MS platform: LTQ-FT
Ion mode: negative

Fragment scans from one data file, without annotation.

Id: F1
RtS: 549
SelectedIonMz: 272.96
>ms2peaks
114.85 <6.4>;
158.86 <100.0>;
198.96 <2.2>;
217.03 <1.3>;
228.96 <27.4>
END

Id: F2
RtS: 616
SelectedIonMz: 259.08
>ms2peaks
139.94 <1.4>;
145.12 <2.5>;
196.01 <7.1>;
213.03 <100.0>;
214.00 <1.6>;
230.96 <24.3>
END

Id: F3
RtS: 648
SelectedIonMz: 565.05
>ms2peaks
211.04 <3.3>;
241.09 <2.0>;
280.11 <1.5>;
323.09 <100.0>;
385.05 <2.8>;
403.11 <2.7>;
428.82 <2.8>;
478.79 <1.1>;
480.78 <2.9>
END

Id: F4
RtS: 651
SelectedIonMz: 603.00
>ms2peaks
210.97 <4.5>;
215.01 <2.5>;
240.98 <6.2>;
256.95 <2.6>;
323.14 <100.0>;
329.04 <8.6>;
334.07 <2.9>;
359.11 <4.5>;
377.12 <13.7>;
419.08 <3.7>;
423.08 <5.6>;
424.21 <2.3>;
440.42 <8.9>;
441.16 <44.2>;
466.82 <72.3>;
470.13 <16.1>;
483.06 <36.2>;
488.18 <3.7>;
491.19 <3.0>;
542.14 <3.4>;
560.08 <69.5>;
585.14 <21.5>
END

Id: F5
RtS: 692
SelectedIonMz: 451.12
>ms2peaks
415.31 <100.0>
END

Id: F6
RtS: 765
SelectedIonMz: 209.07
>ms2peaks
70.91 <1.6>;
82.98 <1.1>;
84.86 <11.2>;
86.90 <14.2>;
88.91 <1.4>;
96.95 <2.5>;
98.93 <5.7>;
110.87 <11.5>;
114.75 <4.3>;
128.92 <100.0>;
140.95 <9.8>;
159.01 <45.5>;
190.86 <1.3>
END

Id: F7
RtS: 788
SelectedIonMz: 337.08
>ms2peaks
112.92 <1.0>;
114.95 <1.1>;
148.96 <4.1>;
156.99 <2.3>;
168.94 <1.3>;
173.98 <1.2>;
174.97 <1.1>;
193.12 <2.6>;
277.10 <100.0>;
319.11 <1.3>
END

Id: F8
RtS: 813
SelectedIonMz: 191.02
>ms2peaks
87.02 <1.0>;
110.95 <100.0>;
128.98 <1.7>;
130.76 <1.2>;
172.86 <19.7>
END

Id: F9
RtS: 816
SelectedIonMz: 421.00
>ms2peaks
173.07 <1.5>;
190.96 <100.0>;
403.16 <2.4>
END

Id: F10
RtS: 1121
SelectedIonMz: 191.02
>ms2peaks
86.87 <1.3>;
110.88 <100.0>;
129.00 <2.3>;
130.92 <1.0>;
172.94 <17.6>
END

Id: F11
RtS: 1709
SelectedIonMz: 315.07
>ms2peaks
107.87 <4.8>;
108.97 <9.3>;
120.95 <1.1>;
151.13 <7.4>;
151.91 <42.0>;
152.91 <100.0>;
163.03 <8.4>;
165.01 <10.0>;
177.09 <1.1>;
179.11 <3.9>;
181.04 <2.2>;
193.07 <1.1>;
194.99 <4.0>;
207.02 <2.4>;
219.14 <1.5>;
225.10 <7.0>;
237.01 <1.2>
END

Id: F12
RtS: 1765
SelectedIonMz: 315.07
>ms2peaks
107.93 <6.0>;
108.94 <8.0>;
112.97 <1.2>;
120.90 <1.5>;
123.08 <1.3>;
134.96 <1.7>;
150.97 <5.3>;
151.97 <39.5>;
152.96 <100.0>;
163.02 <9.7>;
165.03 <12.5>;
176.93 <1.9>;
179.00 <2.8>;
181.13 <2.8>;
195.05 <3.9>;
207.04 <2.3>;
219.08 <1.0>;
225.11 <7.3>;
237.11 <1.9>
END

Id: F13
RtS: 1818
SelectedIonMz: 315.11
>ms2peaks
108.93 <5.4>;
122.97 <4.2>;
151.96 <1.7>;
152.92 <100.0>
END

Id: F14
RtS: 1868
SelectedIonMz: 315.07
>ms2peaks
108.99 <6.8>;
151.75 <1.6>;
152.90 <100.0>
END

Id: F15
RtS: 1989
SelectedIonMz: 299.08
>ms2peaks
136.93 <100.0>
END

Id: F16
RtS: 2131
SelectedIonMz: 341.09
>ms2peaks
134.94 <10.3>;
178.96 <100.0>
END

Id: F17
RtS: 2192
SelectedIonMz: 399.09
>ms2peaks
128.98 <27.4>;
135.12 <1.5>;
179.00 <14.0>;
191.09 <1.2>;
203.06 <3.6>;
217.10 <6.9>;
219.10 <51.6>;
231.00 <2.7>;
237.09 <27.8>;
247.13 <2.1>;
275.07 <1.2>;
277.26 <1.1>;
293.16 <11.2>;
311.24 <2.1>;
337.06 <12.5>;
381.08 <100.0>
END

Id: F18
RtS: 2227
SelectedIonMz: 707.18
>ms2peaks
353.09 <100.0>;
515.25 <1.3>
END

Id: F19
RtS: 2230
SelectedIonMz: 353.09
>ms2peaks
179.06 <3.0>;
191.00 <100.0>
END

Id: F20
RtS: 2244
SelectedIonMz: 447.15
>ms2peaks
401.19 <100.0>
END

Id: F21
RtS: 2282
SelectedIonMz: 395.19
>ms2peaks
161.08 <2.5>;
261.15 <1.2>;
262.16 <2.3>;
277.15 <2.2>;
305.13 <100.0>;
331.26 <51.9>;
348.87 <13.8>;
351.17 <1.2>
END

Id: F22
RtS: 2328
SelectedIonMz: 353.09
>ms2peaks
179.06 <3.0>;
191.01 <100.0>
END

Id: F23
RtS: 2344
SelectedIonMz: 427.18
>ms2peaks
381.24 <100.0>;
383.26 <1.4>;
409.31 <1.1>
END

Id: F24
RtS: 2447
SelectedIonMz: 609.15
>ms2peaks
285.06 <100.0>;
286.14 <14.3>;
447.21 <4.1>;
448.25 <1.2>
END

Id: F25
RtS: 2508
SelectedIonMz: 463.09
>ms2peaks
301.10 <100.0>
END

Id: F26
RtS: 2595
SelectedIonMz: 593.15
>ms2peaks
243.25 <1.0>;
251.22 <4.6>;
269.14 <3.8>;
285.04 <100.0>;
413.31 <1.2>;
431.27 <8.3>;
447.20 <1.6>
END

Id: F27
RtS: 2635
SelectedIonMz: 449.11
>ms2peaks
151.01 <4.7>;
195.11 <1.1>;
287.08 <100.0>;
329.19 <1.5>;
377.11 <1.5>
END

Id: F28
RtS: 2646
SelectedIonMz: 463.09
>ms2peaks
151.00 <8.1>;
174.99 <6.2>;
287.08 <100.0>;
288.08 <13.3>;
301.04 <8.7>;
302.04 <1.2>
END

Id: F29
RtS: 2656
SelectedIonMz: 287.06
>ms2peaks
106.90 <2.0>;
124.93 <3.0>;
135.06 <3.9>;
150.91 <100.0>;
269.08 <4.1>
END

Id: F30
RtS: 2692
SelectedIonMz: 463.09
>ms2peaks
285.10 <52.2>;
286.10 <100.0>;
287.21 <14.0>;
300.11 <16.0>;
301.09 <47.9>;
327.06 <1.5>;
328.17 <3.7>;
356.22 <2.2>;
357.38 <1.4>;
358.14 <6.7>;
359.20 <1.1>;
370.15 <2.4>;
382.15 <3.7>
END

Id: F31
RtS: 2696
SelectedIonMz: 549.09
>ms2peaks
463.24 <1.4>;
505.20 <100.0>
END

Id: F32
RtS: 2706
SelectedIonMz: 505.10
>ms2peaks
151.03 <2.2>;
178.95 <3.2>;
255.05 <1.4>;
273.19 <1.1>;
283.23 <2.1>;
297.24 <1.1>;
301.05 <100.0>;
325.19 <1.4>;
343.11 <7.1>;
383.25 <1.7>;
445.15 <1.2>;
463.18 <1.6>;
487.20 <1.5>
END

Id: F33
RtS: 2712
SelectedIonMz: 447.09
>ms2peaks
284.11 <7.0>;
285.09 <100.0>;
327.16 <2.7>
END

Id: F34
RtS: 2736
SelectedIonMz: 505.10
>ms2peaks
150.90 <1.6>;
179.05 <2.4>;
255.17 <2.1>;
271.12 <2.8>;
273.22 <1.2>;
283.15 <1.0>;
300.07 <56.1>;
301.06 <100.0>;
343.08 <2.0>;
445.22 <3.7>;
463.26 <24.6>
END

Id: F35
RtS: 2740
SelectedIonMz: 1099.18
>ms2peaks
505.41 <48.2>;
506.26 <39.3>;
1055.75 <100.0>
END

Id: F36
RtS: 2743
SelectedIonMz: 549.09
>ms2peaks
505.19 <100.0>
END

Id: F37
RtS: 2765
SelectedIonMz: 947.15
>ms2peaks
275.19 <0.7>;
293.10 <16.1>;
311.15 <14.5>;
473.08 <59.2>;
946.87 <100.0>
END

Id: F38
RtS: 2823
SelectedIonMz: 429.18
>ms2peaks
130.99 <1.6>;
143.03 <3.5>;
161.02 <18.2>;
178.95 <11.4>;
185.04 <1.6>;
187.16 <5.0>;
205.08 <48.4>;
249.10 <100.0>;
267.02 <2.2>;
369.34 <1.3>;
383.37 <1.4>;
385.30 <8.6>;
411.12 <2.1>
END

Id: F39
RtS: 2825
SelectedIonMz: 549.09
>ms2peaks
505.20 <100.0>
END

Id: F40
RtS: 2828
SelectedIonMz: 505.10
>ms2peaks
178.97 <2.3>;
255.07 <2.7>;
271.16 <4.2>;
272.11 <1.0>;
300.07 <79.2>;
301.07 <100.0>;
302.09 <15.4>;
343.18 <2.1>;
445.17 <76.5>;
446.20 <20.0>;
463.16 <15.3>;
464.31 <2.4>
END

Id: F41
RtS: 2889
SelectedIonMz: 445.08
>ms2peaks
174.98 <5.8>;
269.08 <100.0>
END

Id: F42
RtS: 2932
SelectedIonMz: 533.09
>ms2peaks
447.27 <1.4>;
489.20 <100.0>
END

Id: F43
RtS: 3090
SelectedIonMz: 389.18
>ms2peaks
165.08 <7.5>;
183.19 <7.6>;
227.08 <100.0>;
251.21 <2.7>;
299.22 <1.1>;
323.31 <1.0>;
329.11 <1.6>;
371.35 <1.1>
END

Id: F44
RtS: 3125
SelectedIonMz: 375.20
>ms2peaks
112.99 <10.6>;
118.95 <19.7>;
124.82 <1.7>;
130.91 <5.5>;
142.98 <4.5>;
148.90 <1.9>;
161.14 <1.5>;
177.08 <1.1>;
179.08 <1.7>;
195.19 <100.0>;
196.11 <12.8>;
209.22 <7.0>;
213.18 <59.3>;
214.29 <5.2>;
237.08 <1.3>;
255.22 <1.0>;
357.29 <86.8>;
358.38 <14.5>
END

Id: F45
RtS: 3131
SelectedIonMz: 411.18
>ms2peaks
183.24 <1.7>;
195.20 <3.2>;
197.07 <2.2>;
213.18 <100.0>;
375.49 <1.0>
END

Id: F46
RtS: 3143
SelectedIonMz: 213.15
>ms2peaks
167.10 <1.3>;
177.16 <1.8>;
183.08 <26.6>;
195.18 <100.0>
END

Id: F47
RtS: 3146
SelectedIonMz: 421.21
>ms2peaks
195.19 <1.5>;
213.11 <100.0>;
255.24 <1.1>;
375.07 <5.7>
END

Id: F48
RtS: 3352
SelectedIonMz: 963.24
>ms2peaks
285.13 <0.6>;
408.67 <3.8>;
409.36 <2.9>;
410.29 <2.3>;
480.98 <42.8>;
482.04 <38.3>;
489.47 <0.8>;
524.31 <1.0>;
702.58 <0.8>;
963.24 <100.0>
END

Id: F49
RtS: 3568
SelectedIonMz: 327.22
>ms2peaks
165.07 <4.4>;
171.06 <21.9>;
177.14 <2.8>;
183.12 <5.3>;
193.22 <4.3>;
209.12 <14.4>;
210.13 <3.3>;
211.14 <56.1>;
212.23 <8.1>;
221.11 <18.9>;
222.16 <3.2>;
227.25 <2.9>;
229.15 <100.0>;
230.24 <18.0>;
239.11 <13.3>;
240.26 <3.2>;
247.17 <6.0>;
273.17 <3.9>;
291.25 <47.4>;
292.28 <14.6>;
309.24 <17.1>;
310.16 <3.1>
END

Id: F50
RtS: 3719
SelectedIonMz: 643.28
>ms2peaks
402.26 <3.8>;
444.31 <6.0>;
448.38 <2.0>;
488.35 <9.5>;
489.34 <2.5>;
495.34 <1.8>;
507.32 <1.0>;
508.41 <1.1>;
520.35 <25.8>;
523.53 <1.2>;
525.28 <6.4>;
567.44 <35.0>;
570.41 <1.8>;
583.36 <1.8>;
598.47 <2.4>;
599.34 <1.6>;
610.76 <10.7>;
611.48 <100.0>;
643.44 <16.7>
END

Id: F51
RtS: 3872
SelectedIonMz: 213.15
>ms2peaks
167.22 <1.0>;
177.12 <1.9>;
183.12 <27.1>;
195.09 <100.0>
END

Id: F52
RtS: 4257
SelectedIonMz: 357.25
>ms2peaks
215.10 <1.5>;
229.28 <2.3>;
243.16 <4.1>;
255.37 <3.1>;
257.15 <5.4>;
263.40 <3.5>;
269.10 <2.2>;
271.14 <1.7>;
273.19 <2.9>;
283.37 <2.2>;
285.23 <6.4>;
295.48 <3.2>;
297.26 <3.4>;
299.30 <3.8>;
311.32 <5.0>;
313.27 <6.1>;
321.24 <2.0>;
323.32 <10.8>;
325.61 <1.9>;
329.37 <1.6>;
339.24 <100.0>;
341.39 <19.0>
END

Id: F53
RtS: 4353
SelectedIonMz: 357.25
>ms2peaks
186.98 <2.1>;
253.30 <2.0>;
257.18 <3.9>;
263.34 <1.4>;
269.28 <1.0>;
271.15 <4.3>;
285.25 <3.0>;
295.33 <1.1>;
297.42 <2.4>;
299.34 <1.7>;
311.33 <3.2>;
312.31 <1.1>;
313.34 <3.5>;
315.23 <1.5>;
321.48 <1.2>;
323.19 <9.4>;
339.25 <100.0>;
341.26 <15.5>
END

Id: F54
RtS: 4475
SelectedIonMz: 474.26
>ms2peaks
214.15 <1.6>;
277.24 <100.0>;
278.23 <18.7>
END

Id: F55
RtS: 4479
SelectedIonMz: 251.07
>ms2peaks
96.94 <1.1>;
99.08 <1.0>;
126.15 <1.1>;
149.99 <0.9>;
155.08 <1.6>;
165.09 <2.5>;
178.22 <1.5>;
180.06 <2.6>;
181.00 <3.2>;
193.23 <1.9>;
195.02 <1.8>;
206.17 <1.0>;
207.14 <8.6>;
208.15 <11.5>;
209.21 <13.7>;
215.61 <1.1>;
216.99 <1.6>;
222.08 <12.3>;
223.16 <20.8>;
224.00 <5.0>;
233.31 <4.7>;
251.07 <100.0>
END

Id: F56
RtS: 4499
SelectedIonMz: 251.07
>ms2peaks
178.99 <3.3>;
180.15 <1.8>;
181.34 <1.5>;
182.03 <1.0>;
183.18 <0.8>;
192.88 <1.3>;
206.14 <2.7>;
207.17 <10.4>;
208.08 <5.1>;
208.98 <0.9>;
222.29 <2.1>;
223.06 <8.3>;
224.11 <2.0>;
233.03 <3.9>;
251.07 <100.0>
END

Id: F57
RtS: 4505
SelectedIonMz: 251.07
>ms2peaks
96.87 <1.9>;
146.06 <0.6>;
149.03 <3.1>;
161.00 <2.3>;
173.98 <1.5>;
182.18 <1.1>;
189.21 <0.7>;
193.20 <0.7>;
195.17 <3.4>;
206.33 <1.5>;
207.17 <20.6>;
208.06 <9.3>;
209.09 <7.6>;
221.08 <0.8>;
222.60 <4.5>;
223.22 <2.4>;
224.09 <0.9>;
233.20 <6.1>;
235.22 <1.2>;
236.01 <1.1>;
237.16 <1.1>;
251.08 <100.0>
END

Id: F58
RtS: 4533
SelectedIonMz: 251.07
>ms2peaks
139.39 <4.2>;
143.18 <1.4>;
167.04 <4.2>;
179.25 <1.6>;
180.05 <1.8>;
180.94 <1.7>;
194.21 <1.7>;
195.32 <5.6>;
197.73 <1.5>;
206.06 <1.7>;
207.19 <14.4>;
208.06 <8.8>;
209.07 <10.1>;
210.29 <3.5>;
221.09 <1.7>;
222.51 <4.1>;
223.28 <15.6>;
224.03 <2.9>;
233.20 <5.0>;
235.14 <1.4>;
236.92 <2.2>;
251.07 <100.0>
END

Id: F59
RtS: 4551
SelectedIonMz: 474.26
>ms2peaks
196.12 <2.8>;
214.16 <1.7>;
277.26 <100.0>;
278.27 <14.6>
END

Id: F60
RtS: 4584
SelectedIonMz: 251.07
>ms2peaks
85.02 <0.8>;
95.06 <0.8>;
100.89 <0.9>;
108.86 <1.2>;
110.84 <1.8>;
149.14 <0.8>;
151.08 <0.9>;
157.14 <1.4>;
169.07 <2.1>;
179.28 <1.1>;
193.13 <1.8>;
195.26 <2.5>;
207.05 <10.9>;
207.93 <4.7>;
209.06 <4.5>;
215.16 <0.8>;
223.21 <11.8>;
224.18 <1.1>;
232.25 <0.8>;
233.07 <3.5>;
235.27 <1.3>;
251.08 <100.0>
END
